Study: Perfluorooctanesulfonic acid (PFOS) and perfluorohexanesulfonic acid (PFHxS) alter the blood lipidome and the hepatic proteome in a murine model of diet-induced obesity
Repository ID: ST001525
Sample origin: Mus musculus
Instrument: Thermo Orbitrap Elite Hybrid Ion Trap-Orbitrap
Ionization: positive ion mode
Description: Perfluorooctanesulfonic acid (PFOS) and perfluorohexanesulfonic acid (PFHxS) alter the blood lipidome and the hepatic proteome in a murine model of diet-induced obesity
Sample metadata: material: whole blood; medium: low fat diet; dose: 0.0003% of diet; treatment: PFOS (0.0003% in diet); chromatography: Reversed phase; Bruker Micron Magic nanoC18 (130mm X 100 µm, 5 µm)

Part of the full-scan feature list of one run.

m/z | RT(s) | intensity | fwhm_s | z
410.141 | 2014 | 1.1e3 | 15 | -
381.224 | 2014 | 1.0e3 | 92 | -
496.207 | 2014 | 8.0e2 | 11 | -
427.282 | 2014 | 7.7e2 | 32 | -
355.128 | 2015 | 1.4e4 | 6 | -
393.086 | 2015 | 1.1e4 | 39 | 1
431.261 | 2015 | 7.7e3 | 21 | 1
351.178 | 2015 | 5.4e3 | 115 | -
363.177 | 2015 | 3.7e3 | 93 | -
395.122 | 2015 | 1.4e3 | 13 | -
359.123 | 2015 | 9.5e2 | 67 | -
371.183 | 2015 | 8.6e2 | 26 | -
630.191 | 2015 | 7.9e2 | 21 | -
399.020 | 2017 | 5.7e3 | 86 | -
359.240 | 2017 | 3.5e3 | 101 | -
503.318 | 2017 | 2.7e3 | 21 | -
393.225 | 2017 | 1.8e3 | 119 | -
369.126 | 2017 | 1.6e3 | 24 | -
351.141 | 2017 | 1.4e3 | 116 | -
385.183 | 2017 | 1.3e3 | 100 | -
614.385 | 2017 | 1.1e3 | 59 | -
373.199 | 2017 | 1.0e3 | 135 | -
435.199 | 2017 | 7.9e2 | 31 | -
387.155 | 2021 | 1.5e4 | 24 | 1
427.147 | 2021 | 6.6e3 | 21 | -
401.036 | 2021 | 3.3e3 | 53 | -
503.133 | 2021 | 3.2e3 | 27 | -
357.203 | 2021 | 3.0e3 | 104 | -
464.282 | 2021 | 2.7e3 | 27 | -
373.140 | 2021 | 2.6e3 | 38 | -
397.183 | 2021 | 1.8e3 | 53 | -
405.165 | 2021 | 1.7e3 | 81 | -
567.047 | 2021 | 1.4e3 | 88 | -
721.942 | 2021 | 1.3e3 | 109 | -
447.292 | 2021 | 1.3e3 | 120 | -
476.019 | 2021 | 1.2e3 | 83 | -
405.188 | 2021 | 1.2e3 | 101 | -
427.068 | 2021 | 1.2e3 | 65 | -
359.204 | 2021 | 1.1e3 | 61 | -
369.225 | 2021 | 1.1e3 | 125 | -
426.218 | 2021 | 1.1e3 | 90 | -
371.163 | 2021 | 1.1e3 | 48 | -
419.204 | 2021 | 1.0e3 | 119 | -
447.345 | 2021 | 9.5e2 | 100 | -
490.106 | 2021 | 8.2e2 | 30 | -
379.245 | 2021 | 8.1e2 | 25 | -
480.277 | 2026 | 1.4e4 | 30 | 1
498.287 | 2026 | 1.3e4 | 31 | 1
516.297 | 2026 | 1.2e4 | 31 | 1
560.261 | 2026 | 1.1e4 | 31 | -
554.244 | 2026 | 9.5e3 | 28 | 1
484.248 | 2026 | 7.3e3 | 34 | -
520.268 | 2026 | 5.2e3 | 31 | 1
361.198 | 2026 | 2.1e3 | 117 | -
397.221 | 2026 | 1.6e3 | 31 | -
361.162 | 2026 | 1.5e3 | 93 | -
383.240 | 2026 | 1.1e3 | 26 | -
365.266 | 2026 | 1.1e3 | 90 | -
445.313 | 2026 | 9.5e2 | 31 | -
385.220 | 2026 | 8.7e2 | 31 | -
434.171 | 2026 | 8.5e2 | 16 | -
445.240 | 2026 | 8.0e2 | 22 | -
350.251 | 2026 | 7.8e2 | 20 | -
361.025 | 2029 | 1.7e4 | 96 | -
533.324 | 2029 | 7.0e3 | 31 | 1
357.049 | 2029 | 4.2e3 | 11 | 1
502.258 | 2029 | 3.6e3 | 29 | 1
353.146 | 2029 | 2.4e3 | 21 | -
444.256 | 2029 | 1.8e3 | 29 | -
418.048 | 2029 | 1.4e3 | 44 | -
420.992 | 2029 | 1.3e3 | 174 | -
407.240 | 2029 | 1.3e3 | 163 | -
667.427 | 2029 | 1.2e3 | 95 | -
421.183 | 2029 | 1.0e3 | 52 | -
369.125 | 2032 | 1.9e3 | 82 | -
437.214 | 2032 | 1.1e3 | 138 | -
425.214 | 2035 | 4.4e3 | 99 | -
536.201 | 2035 | 2.0e3 | 40 | -
383.156 | 2035 | 1.9e3 | 37 | -
618.153 | 2035 | 1.9e3 | 25 | -
419.994 | 2035 | 1.8e3 | 189 | -
433.047 | 2035 | 1.4e3 | 195 | -
375.178 | 2035 | 1.1e3 | 63 | -
492.050 | 2037 | 3.0e3 | 144 | -
415.232 | 2037 | 2.4e3 | 27 | -
379.263 | 2037 | 1.9e3 | 65 | -
433.219 | 2037 | 1.1e3 | 71 | -
501.109 | 2037 | 1.1e3 | 25 | -
365.230 | 2037 | 1.1e3 | 110 | -
363.251 | 2037 | 9.1e2 | 49 | -
437.250 | 2037 | 7.9e2 | 30 | -
429.261 | 2041 | 1.7e4 | 11 | 1
353.172 | 2041 | 1.4e4 | 12 | -
353.248 | 2041 | 1.1e4 | 11 | -
455.224 | 2041 | 7.3e3 | 13 | 1
351.214 | 2041 | 4.8e3 | 86 | 1
371.258 | 2041 | 4.1e3 | 11 | -
389.268 | 2041 | 2.9e3 | 11 | -
457.128 | 2041 | 1.9e3 | 37 | -
405.225 | 2041 | 1.6e3 | 99 | -
